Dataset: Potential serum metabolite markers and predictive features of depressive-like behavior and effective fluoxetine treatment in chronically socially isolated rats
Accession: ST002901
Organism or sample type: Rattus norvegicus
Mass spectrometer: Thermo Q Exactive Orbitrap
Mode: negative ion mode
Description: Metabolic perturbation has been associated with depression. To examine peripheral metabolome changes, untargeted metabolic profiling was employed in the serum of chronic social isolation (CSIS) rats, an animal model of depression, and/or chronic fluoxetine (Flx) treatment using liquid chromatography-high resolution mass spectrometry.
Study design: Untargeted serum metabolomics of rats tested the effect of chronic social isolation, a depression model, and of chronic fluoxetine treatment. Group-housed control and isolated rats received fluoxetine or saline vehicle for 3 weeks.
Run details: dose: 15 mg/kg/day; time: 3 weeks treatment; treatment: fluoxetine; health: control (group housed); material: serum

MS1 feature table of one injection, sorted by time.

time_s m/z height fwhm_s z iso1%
1377 207.9190 2.8e4 36 - -
1377 386.8410 2.7e4 30 - -
1377 122.8955 2.5e4 36 - -
1377 190.9202 2.0e4 33 - -
1377 216.8772 1.7e4 33 - -
1377 320.8861 1.5e4 33 - -
1377 143.9106 1.5e4 23 - -
1377 186.9546 1.4e4 49 - -
1377 190.9220 1.3e4 13 - -
1377 268.9519 1.2e4 53 - -
1377 123.9032 1.1e4 53 - -
1377 470.8537 1.1e4 39 - -
1377 400.8873 1.1e4 46 - -
1377 482.7888 1.1e4 30 - -
1377 326.8301 1.1e4 36 - -
1377 480.8088 9.7e3 26 - -
1377 376.8122 8.6e3 30 - -
1377 168.8764 8.2e3 59 - -
1380 102.9498 2.8e5 36 1 5
1380 188.9499 2.1e5 49 1 3
1380 126.8822 1.6e5 46 - -
1380 188.9338 1.6e5 36 1 4
1380 144.9604 1.5e5 39 - -
1380 170.8717 1.3e5 46 - -
1380 128.8793 1.1e5 43 - -
1380 197.8904 9.9e4 30 - -
1380 204.9445 7.2e4 36 - -
1380 180.9004 6.5e4 33 - -
1380 123.9476 6.5e4 33 - -
1380 241.9162 6.1e4 36 - -
1380 147.9401 2.5e4 33 - -
1380 224.9091 2.2e4 23 - -
1380 243.9130 2.0e4 39 - -
1380 206.9732 2.0e4 132 - -
1380 129.9608 2.0e4 36 - -
1380 182.8973 1.9e4 43 - -
1380 174.8656 1.7e4 36 - -
1380 340.8351 1.5e4 26 - -
1380 402.8664 1.5e4 33 - -
1380 324.8505 1.4e4 30 - -
1380 127.8714 1.4e4 39 - -
1380 138.9080 1.3e4 30 - -
1380 334.8629 1.3e4 30 - -
1380 116.9658 1.2e4 30 - -
1380 430.8670 1.2e4 30 - -
1380 186.8983 1.0e4 26 - -
1380 105.9371 9.9e3 33 - -
1380 212.8819 9.6e3 39 - -
1380 332.8838 8.3e3 20 - -
1380 121.0056 7.8e3 76 - -
1383 191.9294 3.8e4 36 - -
1383 160.9553 2.9e4 33 - -
1383 153.9010 2.3e4 33 - -
1383 103.9212 2.3e4 33 - -
1383 193.8777 2.0e4 56 - -
1383 176.9258 1.9e4 63 - -
1383 130.8763 1.7e4 43 - -
1383 332.8999 1.6e4 49 - -
1383 87.9261 1.2e4 33 - -
1383 124.8868 1.2e4 33 - -
1383 104.9291 1.0e4 16 - -
1383 106.9448 1.0e4 30 - -
1383 181.9313 9.3e3 46 - -
1387 61.9882 5.4e5 76 - -
1387 75.0090 3.3e5 20 - -
1387 126.9373 3.2e5 26 - -
1387 178.9211 3.1e5 46 - -
1387 159.8796 7.9e4 53 - -
1387 93.0086 3.3e4 482 - -
1387 191.8558 2.3e4 66 - -
1387 143.8662 2.3e4 63 - -
1387 77.0156 1.2e4 26 - -
1387 237.9036 1.2e4 59 - -
1387 224.9262 1.1e4 33 - -
1387 220.8963 9.2e3 30 - -
1387 252.8088 7.9e3 33 - -
1390 129.0570 4.1e5 63 - -
1390 187.8617 2.4e5 72 - -
1390 116.9084 2.3e5 43 - -
1390 131.0725 1.2e5 384 - -
1390 180.9182 1.1e5 49 - -
1390 71.0139 8.2e4 56 - -
1390 216.8944 8.2e4 56 - -
1390 89.0342 6.0e4 16 - -
1390 185.8663 1.6e4 76 - -
1390 112.9911 1.4e4 152 - -
1390 254.8055 1.1e4 69 - -
1390 114.0257 7.7e3 39 - -
1390 322.8712 7.6e3 46 - -
1393 91.0072 1.7e4 33 - -
1393 304.0252 8.4e3 135 - -
1393 118.0060 8.0e3 36 - -
1397 101.0254 2.0e5 33 - -
1397 89.0466 5.0e4 16 - -
1397 300.9625 1.6e4 89 - -
1397 346.9679 1.2e4 76 - -
1400 324.9238 2.2e4 109 - -
1400 302.9418 1.5e4 89 - -
1400 77.0157 1.3e4 30 - -
1403 144.9604 7.3e4 115 - -
1403 89.0026 6.8e4 36 - -
1403 89.0483 4.6e4 16 - -
1403 166.8340 2.0e4 69 - -
1406 368.9497 1.2e4 33 - -
1406 130.9848 9.4e3 66 - -
1406 179.9247 8.2e3 69 - -
1406 136.0527 7.9e3 237 - -
1410 132.8693 3.4e5 26 - -
1410 101.0254 2.0e5 20 - -
1410 126.0209 3.2e4 43 - -
1410 80.9752 1.4e4 251 - -
1410 242.9434 1.0e4 96 - -
1410 190.9503 8.2e3 59 - -
1410 112.0054 7.9e3 89 - -
1413 89.0156 4.5e4 46 - -
1413 197.9637 1.8e4 99 - -
1413 215.0103 7.9e3 139 - -
1416 89.0340 3.4e4 39 - -
1416 129.0206 2.5e4 30 - -
1416 148.9921 8.3e3 209 - -
1420 89.0031 4.1e4 33 - -
1420 286.9695 8.6e3 73 - -
1423 174.0027 1.7e5 132 - -
1426 126.9372 4.5e5 30 - -
1426 116.9085 2.3e5 36 - -
1426 89.0026 7.8e4 26 - -
1426 89.0350 4.0e4 43 - -
1426 121.0722 1.3e4 106 - -
1426 238.9499 1.1e4 49 - -
1426 202.0421 8.6e3 235 - -
1436 129.0570 4.1e5 40 - -
1436 128.9342 2.8e5 288 - -
1436 86.0002 1.3e5 49 - -
1436 117.0571 1.1e5 318 - -
1436 201.0387 8.6e4 258 - -
1436 71.0139 7.9e4 13 - -
1436 92.9755 6.1e4 700 - -
1436 127.9405 1.4e4 152 - -
1436 221.0126 1.4e4 73 - -
1436 263.0083 1.0e4 83 - -
1436 112.9838 9.5e3 27 - -
1436 121.0057 8.0e3 23 - -
1439 132.8691 4.4e5 126 - -
1439 118.9054 2.3e5 76 - -
1439 136.8643 1.5e5 525 - -
1439 115.0413 1.0e5 305 - -
1439 138.8613 2.4e4 92 - -
1439 84.9436 1.4e4 442 - -
1439 207.9318 1.1e4 23 - -
1439 122.0342 1.0e4 79 - -
1439 178.8160 9.5e3 261 - -
1439 172.0988 8.9e3 119 - -
1439 185.0826 8.0e3 343 - -
1439 268.9522 8.0e3 17 - -
1443 90.0196 3.5e4 888 - -
1443 182.8600 1.0e4 27 - -
1443 109.0307 7.8e3 36 - -
1446 89.0473 7.5e4 20 - -
1446 71.0139 7.2e4 30 - -
1446 226.8863 2.0e4 40 - -
1446 248.9605 2.0e4 96 - -
1446 292.9865 1.5e4 86 - -
1446 200.9202 1.4e4 33 - -
1446 133.0155 8.0e3 50 - -
1449 86.0002 1.2e5 17 - -
1449 224.8887 3.4e4 36 - -
1449 180.8629 2.1e4 33 - -
1449 198.9232 2.1e4 33 - -
1449 89.0072 1.3e4 36 - -
1449 94.0055 1.0e4 63 - -
1449 156.9306 9.6e3 36 - -
1449 360.9738 8.5e3 136 - -
1449 138.8707 8.4e3 30 - -
1449 141.0569 8.0e3 46 - -
1453 176.8270 2.7e4 40 - -
1453 136.8733 2.6e4 30 - -
1453 164.0363 8.3e3 79 - -
1453 103.9212 8.2e3 43 - -
1453 202.9191 8.1e3 27 - -
1453 163.0411 8.1e3 204 - -
1453 127.0048 7.8e3 79 - -
1456 170.8341 3.7e5 36 1 5
1456 168.8371 2.5e5 40 - -
1456 89.0474 6.0e4 40 - -
1456 186.9153 3.6e4 33 - -
1456 188.9123 3.1e4 30 - -
1456 222.8916 2.7e4 36 - -
1456 195.8558 2.5e4 36 - -
1456 197.8527 2.3e4 36 - -
1456 134.8763 2.0e4 33 - -
1456 178.8658 1.8e4 36 - -
1456 191.8433 1.7e4 36 - -
1456 154.9339 1.5e4 30 - -
1456 190.9110 1.4e4 23 - -
1456 229.9526 1.0e4 272 - -
1456 201.8491 8.4e3 37 - -
1456 228.8842 8.0e3 36 - -
1456 158.9295 8.0e3 27 - -
1459 75.0090 3.3e5 69 - -
1459 174.8297 8.4e4 36 - -
